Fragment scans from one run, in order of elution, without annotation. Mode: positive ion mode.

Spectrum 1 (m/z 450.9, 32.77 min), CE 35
319.0 (100)

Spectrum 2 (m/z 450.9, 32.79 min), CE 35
319.1 (100), 320.1 (2)

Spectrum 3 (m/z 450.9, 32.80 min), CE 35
319.1 (100)

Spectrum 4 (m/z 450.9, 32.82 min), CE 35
319.1 (100), 320.2 (2)

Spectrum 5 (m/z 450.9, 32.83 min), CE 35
319.1 (100), 320.0 (2)

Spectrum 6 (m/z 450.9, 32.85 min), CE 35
319.1 (100), 320.0 (2)

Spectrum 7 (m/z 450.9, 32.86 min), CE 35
319.1 (100)

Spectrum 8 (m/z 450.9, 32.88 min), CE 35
319.1 (100)

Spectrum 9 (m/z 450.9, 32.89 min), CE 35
319.1 (100)

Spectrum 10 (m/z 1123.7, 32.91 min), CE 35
863.5 (3), 994.6 (7), 995.6 (5), 1037.7 (4), 1038.7 (3), 1065.6 (100), 1066.6 (63), 1067.6 (24), 1095.7 (4), 1096.7 (2), 1105.6 (25), 1106.6 (18), 1107.7 (6)

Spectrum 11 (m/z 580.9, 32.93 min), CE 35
303.2 (9), 435.0 (8), 449.1 (100), 450.1 (5)

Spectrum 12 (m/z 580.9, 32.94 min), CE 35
303.1 (9), 435.0 (9), 449.0 (100)

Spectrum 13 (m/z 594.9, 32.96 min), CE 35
287.1 (28), 433.0 (100), 449.1 (4)

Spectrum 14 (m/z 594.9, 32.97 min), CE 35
287.1 (27), 433.0 (100), 449.1 (4)

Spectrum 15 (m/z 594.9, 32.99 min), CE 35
287.1 (28), 433.0 (100), 449.0 (4)

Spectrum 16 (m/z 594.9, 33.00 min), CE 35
287.1 (28), 433.0 (100), 449.2 (4)

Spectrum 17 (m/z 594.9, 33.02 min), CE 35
287.1 (26), 433.0 (100), 449.0 (4)

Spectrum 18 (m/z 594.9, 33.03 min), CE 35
287.1 (24), 433.0 (100), 449.2 (4)

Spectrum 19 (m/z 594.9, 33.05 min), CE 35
287.1 (27), 433.0 (100), 449.1 (4)

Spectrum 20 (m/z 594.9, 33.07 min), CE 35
287.1 (28), 433.0 (100), 449.1 (4)

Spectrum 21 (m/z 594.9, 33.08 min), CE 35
287.1 (29), 433.0 (100), 449.1 (4)

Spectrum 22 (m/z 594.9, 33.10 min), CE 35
287.1 (28), 433.0 (100), 449.0 (4)

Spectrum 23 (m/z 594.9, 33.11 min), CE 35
287.1 (25), 433.0 (100), 449.2 (4)

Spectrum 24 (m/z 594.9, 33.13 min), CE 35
287.1 (25), 433.0 (100), 449.2 (3)

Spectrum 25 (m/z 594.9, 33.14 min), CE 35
287.1 (25), 433.0 (100), 449.1 (4)

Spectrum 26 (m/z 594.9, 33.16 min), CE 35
287.1 (26), 433.0 (100), 449.1 (5)

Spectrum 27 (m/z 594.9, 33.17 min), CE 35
287.1 (28), 433.0 (100), 449.1 (4)

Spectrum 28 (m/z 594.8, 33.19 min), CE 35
287.2 (27), 433.0 (100), 449.0 (5)

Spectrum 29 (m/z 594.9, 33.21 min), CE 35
287.1 (27), 433.0 (100), 449.1 (4)

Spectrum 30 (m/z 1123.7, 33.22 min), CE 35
863.5 (3), 898.5 (2), 994.6 (8), 995.7 (5), 1037.7 (4), 1038.7 (2), 1065.6 (100), 1066.6 (56), 1067.7 (19), 1095.7 (4), 1096.7 (2), 1105.6 (19), 1106.6 (15), 1107.7 (5)

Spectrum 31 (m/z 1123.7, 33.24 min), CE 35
863.4 (2), 898.6 (2), 994.6 (6), 995.6 (5), 1037.6 (4), 1038.6 (3), 1065.6 (100), 1066.6 (63), 1067.7 (22), 1095.7 (3), 1096.6 (2), 1105.6 (24), 1106.7 (13), 1107.7 (6)

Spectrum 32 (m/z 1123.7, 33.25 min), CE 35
863.4 (2), 994.5 (7), 995.6 (5), 1037.6 (3), 1038.7 (3), 1065.6 (100), 1066.6 (58), 1067.6 (18), 1095.6 (3), 1096.7 (3), 1105.7 (25), 1106.7 (14), 1107.8 (4)

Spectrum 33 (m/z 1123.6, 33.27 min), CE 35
863.5 (2), 898.7 (2), 994.5 (8), 995.7 (4), 1037.6 (4), 1038.7 (2), 1065.6 (100), 1066.7 (57), 1067.7 (19), 1095.7 (4), 1105.7 (23), 1106.7 (16), 1107.8 (4)

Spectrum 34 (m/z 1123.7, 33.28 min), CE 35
863.4 (2), 994.6 (6), 995.6 (5), 1037.7 (4), 1038.6 (4), 1065.6 (100), 1066.7 (64), 1067.7 (20), 1095.6 (3), 1105.7 (24), 1106.7 (17), 1107.8 (6)

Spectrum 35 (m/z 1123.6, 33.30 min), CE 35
863.6 (2), 994.6 (8), 995.5 (3), 1037.7 (3), 1038.6 (3), 1065.6 (100), 1066.6 (56), 1067.7 (19), 1095.6 (5), 1096.6 (3), 1105.7 (23), 1106.7 (15), 1107.8 (5)

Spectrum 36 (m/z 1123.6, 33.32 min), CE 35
994.5 (6), 995.5 (5), 1037.6 (2), 1061.7 (2), 1065.7 (100), 1066.6 (59), 1067.7 (20), 1095.6 (3), 1096.7 (3), 1105.7 (22), 1106.7 (18), 1107.7 (5)

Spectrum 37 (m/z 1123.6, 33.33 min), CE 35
863.4 (3), 994.6 (8), 995.6 (4), 1037.7 (4), 1038.7 (2), 1065.6 (100), 1066.6 (60), 1067.6 (16), 1095.7 (2), 1096.7 (2), 1105.7 (26), 1106.6 (14), 1107.6 (5)

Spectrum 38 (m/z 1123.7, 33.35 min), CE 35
863.4 (3), 994.6 (8), 995.6 (5), 1037.6 (4), 1065.6 (100), 1066.7 (62), 1067.6 (17), 1095.5 (3), 1105.6 (23), 1106.7 (15), 1107.8 (5)

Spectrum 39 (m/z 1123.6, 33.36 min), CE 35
863.4 (3), 994.6 (8), 995.6 (5), 1037.5 (3), 1038.7 (2), 1065.6 (100), 1066.6 (53), 1067.7 (20), 1095.6 (4), 1105.7 (23), 1106.6 (17), 1107.7 (6)

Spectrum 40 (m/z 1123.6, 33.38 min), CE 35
863.4 (2), 898.6 (2), 994.6 (6), 995.6 (4), 1037.6 (4), 1038.8 (3), 1065.6 (100), 1066.6 (58), 1067.7 (21), 1095.6 (4), 1105.6 (23), 1106.7 (14), 1107.8 (5)

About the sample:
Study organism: Lotus japonicus
MS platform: LTQ-FT (Thermo Fisher Scientific)
Sample: ecotype: B-129; organism: Lotus japonicus; tissue: flower
Study: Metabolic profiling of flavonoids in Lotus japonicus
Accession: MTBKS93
